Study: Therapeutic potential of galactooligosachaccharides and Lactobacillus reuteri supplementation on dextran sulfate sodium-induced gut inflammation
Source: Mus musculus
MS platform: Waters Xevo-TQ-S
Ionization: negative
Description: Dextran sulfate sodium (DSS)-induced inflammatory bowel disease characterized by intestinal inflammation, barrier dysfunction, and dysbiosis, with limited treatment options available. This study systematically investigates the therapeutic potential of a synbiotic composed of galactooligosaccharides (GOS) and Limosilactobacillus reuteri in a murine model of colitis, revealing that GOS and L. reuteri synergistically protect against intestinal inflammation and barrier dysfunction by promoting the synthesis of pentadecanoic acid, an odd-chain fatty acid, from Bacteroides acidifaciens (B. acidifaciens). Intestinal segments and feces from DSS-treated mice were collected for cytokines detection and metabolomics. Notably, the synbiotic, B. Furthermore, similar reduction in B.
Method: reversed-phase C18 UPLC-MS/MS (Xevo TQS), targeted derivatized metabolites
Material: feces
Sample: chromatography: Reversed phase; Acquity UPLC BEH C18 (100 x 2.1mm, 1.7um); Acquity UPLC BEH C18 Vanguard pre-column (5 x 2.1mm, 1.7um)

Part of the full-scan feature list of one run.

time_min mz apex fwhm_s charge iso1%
4.73 222.000 3.6e4 6 - -
4.82 292.000 2.3e5 3 - -
4.86 286.000 1.6e6 4 1 7
4.88 286.900 7.2e4 4 - -
4.90 222.000 3.4e4 2 - -
5.00 245.900 6.8e3 2 - -
5.02 222.000 4.6e4 3 - -
5.16 222.000 4.5e7 4 - -
5.16 245.900 6.1e3 1 - -
5.16 287.000 6.5e3 3 - -
5.16 251.900 3.7e2 2 - -
